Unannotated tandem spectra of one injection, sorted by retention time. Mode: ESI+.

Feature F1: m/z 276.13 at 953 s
[88.861 : 2% / 130.973 : 3% / 135.027 : 3% / 148.970 : 2% / 165.875 : 3% / 180.098 : 2% / 184.074 : 2% / 186.039 : 2% / 202.254 : 4% / 211.157 : 4% / 214.189 : 3% / 216.104 : 5% / 216.943 : 3% / 219.964 : 2% / 230.157 : 14% / 231.159 : 2% / 232.180 : 8% / 233.161 : 3% / 234.113 : 8% / 240.203 : 3% / 241.274 : 3% / 244.055 : 8% / 248.093 : 11% / 249.049 : 2% / 257.195 : 6% / 258.076 : 100% / 258.959 : 4% / 260.921 : 8%]

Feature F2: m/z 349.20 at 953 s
[173.092 : 2% / 189.107 : 2% / 201.104 : 3% / 203.156 : 2% / 209.170 : 2% / 221.003 : 3% / 245.060 : 2% / 251.126 : 6% / 259.084 : 2% / 261.218 : 3% / 265.020 : 2% / 267.135 : 2% / 269.190 : 2% / 271.127 : 4% / 275.202 : 3% / 284.990 : 6% / 289.161 : 6% / 290.984 : 4% / 295.067 : 3% / 303.065 : 17% / 303.954 : 4% / 305.201 : 4% / 307.088 : 3% / 313.017 : 13% / 317.133 : 3% / 321.150 : 3% / 331.105 : 100% / 331.996 : 4%]

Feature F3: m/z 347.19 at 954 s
[174.008 : 2% / 199.157 : 2% / 215.205 : 2% / 219.070 : 2% / 220.050 : 3% / 245.003 : 2% / 249.240 : 2% / 255.015 : 3% / 259.308 : 1% / 265.240 : 2% / 267.060 : 2% / 269.056 : 3% / 271.076 : 2% / 273.038 : 4% / 275.096 : 2% / 283.218 : 4% / 285.155 : 4% / 287.080 : 5% / 289.093 : 3% / 301.126 : 11% / 303.057 : 5% / 304.974 : 4% / 311.103 : 15% / 315.120 : 1% / 317.103 : 2% / 319.015 : 5% / 329.081 : 100% / 330.230 : 4%]

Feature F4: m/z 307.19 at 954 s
[175.177 : 2% / 178.958 : 3% / 196.981 : 2% / 203.107 : 2% / 204.943 : 3% / 208.160 : 3% / 219.111 : 3% / 225.102 : 3% / 227.083 : 2% / 229.147 : 2% / 233.177 : 5% / 237.180 : 2% / 243.070 : 11% / 245.067 : 5% / 247.032 : 6% / 249.087 : 3% / 251.109 : 3% / 259.211 : 2% / 261.212 : 13% / 261.926 : 3% / 263.240 : 4% / 265.185 : 3% / 271.144 : 16% / 275.214 : 6% / 279.085 : 8% / 288.235 : 6% / 289.057 : 100% / 290.191 : 4%]

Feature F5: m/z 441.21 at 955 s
[187.156 : 3% / 205.068 : 4% / 223.216 : 8% / 241.087 : 54% / 242.129 : 5% / 277.053 : 3% / 295.132 : 60% / 296.230 : 7% / 313.151 : 14% / 333.290 : 3% / 357.104 : 4% / 359.034 : 5% / 369.078 : 7% / 377.261 : 9% / 378.143 : 7% / 379.131 : 9% / 381.153 : 5% / 394.864 : 6% / 395.368 : 9% / 396.232 : 8% / 397.160 : 7% / 405.213 : 18% / 405.974 : 3% / 411.371 : 3% / 413.202 : 5% / 422.239 : 7% / 423.128 : 100% / 424.043 : 21%]

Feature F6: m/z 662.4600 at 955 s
[279.129 : 4% / 320.099 : 5% / 336.844 : 7% / 395.050 : 10% / 413.211 : 5% / 475.028 : 6% / 488.921 : 5% / 512.540 : 5% / 518.215 : 4% / 528.225 : 7% / 563.146 : 5% / 581.358 : 4% / 582.004 : 6% / 600.383 : 9% / 602.583 : 5% / 608.767 : 6% / 613.825 : 8% / 617.128 : 16% / 618.097 : 14% / 618.705 : 8% / 619.475 : 8% / 626.211 : 11% / 627.073 : 9% / 631.239 : 5% / 643.776 : 20% / 644.280 : 72% / 645.242 : 100% / 652.967 : 6%]

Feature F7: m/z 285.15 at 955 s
[124.889 : 6% / 151.155 : 4% / 161.071 : 6% / 163.064 : 5% / 179.036 : 3% / 186.953 : 8% / 194.872 : 3% / 197.012 : 10% / 199.214 : 5% / 205.156 : 3% / 211.143 : 4% / 215.059 : 3% / 217.215 : 6% / 221.212 : 3% / 222.957 : 29% / 225.192 : 13% / 227.254 : 5% / 229.042 : 4% / 235.058 : 4% / 239.041 : 17% / 241.045 : 10% / 243.019 : 8% / 249.093 : 18% / 253.075 : 3% / 255.083 : 4% / 257.060 : 11% / 267.127 : 100% / 268.168 : 8%]

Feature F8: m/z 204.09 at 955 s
[83.985 : 1% / 125.943 : 48% / 137.985 : 10% / 142.103 : 2% / 143.995 : 3% / 148.020 : 1% / 154.021 : 2% / 158.127 : 1% / 159.958 : 2% / 160.813 : 1% / 162.038 : 7% / 167.928 : 27% / 172.066 : 2% / 176.151 : 8% / 185.990 : 100% / 186.945 : 2% / 189.220 : 2%]

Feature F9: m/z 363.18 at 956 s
[217.160 : 3% / 218.135 : 2% / 233.039 : 2% / 235.026 : 4% / 235.906 : 2% / 237.119 : 2% / 252.981 : 2% / 257.161 : 3% / 273.092 : 2% / 275.046 : 2% / 285.245 : 3% / 291.174 : 2% / 299.032 : 6% / 300.293 : 2% / 301.145 : 2% / 303.250 : 7% / 305.092 : 3% / 309.261 : 2% / 315.214 : 2% / 317.127 : 15% / 318.195 : 6% / 321.026 : 2% / 322.020 : 2% / 327.052 : 18% / 335.050 : 4% / 344.291 : 10% / 345.115 : 100% / 346.176 : 6%]

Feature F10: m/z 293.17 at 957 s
[108.934 : 2% / 149.082 : 2% / 164.907 : 2% / 175.119 : 3% / 177.130 : 3% / 182.942 : 2% / 195.071 : 4% / 205.164 : 3% / 210.876 : 9% / 215.117 : 2% / 219.125 : 11% / 220.072 : 8% / 228.980 : 5% / 231.102 : 3% / 233.007 : 7% / 234.977 : 3% / 237.188 : 2% / 245.118 : 2% / 247.160 : 15% / 248.023 : 4% / 249.141 : 9% / 249.959 : 2% / 251.079 : 4% / 257.187 : 13% / 261.170 : 3% / 263.318 : 2% / 265.198 : 7% / 275.052 : 100%]

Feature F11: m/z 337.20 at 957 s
[151.109 : 5% / 189.156 : 2% / 207.082 : 3% / 209.147 : 4% / 210.101 : 2% / 221.077 : 3% / 227.109 : 2% / 231.198 : 2% / 235.091 : 21% / 237.196 : 2% / 249.021 : 9% / 261.075 : 2% / 263.219 : 5% / 273.234 : 4% / 275.110 : 4% / 277.089 : 11% / 279.180 : 3% / 281.164 : 2% / 287.135 : 3% / 291.204 : 13% / 293.322 : 4% / 295.345 : 2% / 301.050 : 25% / 305.281 : 5% / 309.240 : 5% / 319.087 : 100% / 320.128 : 6% / 322.145 : 2%]

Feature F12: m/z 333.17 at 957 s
[203.083 : 2% / 205.037 : 3% / 206.081 : 2% / 219.031 : 2% / 227.264 : 2% / 229.199 : 3% / 233.133 : 3% / 235.131 : 2% / 241.205 : 2% / 245.120 : 2% / 246.839 : 2% / 255.159 : 2% / 257.159 : 3% / 259.112 : 3% / 269.217 : 6% / 271.248 : 3% / 273.096 : 6% / 275.019 : 3% / 276.978 : 2% / 279.089 : 2% / 287.148 : 16% / 288.143 : 2% / 289.189 : 6% / 290.194 : 2% / 291.124 : 4% / 297.039 : 15% / 305.130 : 4% / 315.056 : 100%]

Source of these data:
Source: Ircinia campana
MS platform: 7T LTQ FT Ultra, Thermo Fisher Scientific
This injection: setting: near-shore hard bottom reef; treatment: exhalent seawater; material: seawater dissolved organic matter extract; method: reverse phase LC, positive ESI, FT-ICR
Project: MetaboLights MTBLS281 - GNPS Sponge exhalent seawater contains a unique chemical profile of dissolved organic matter
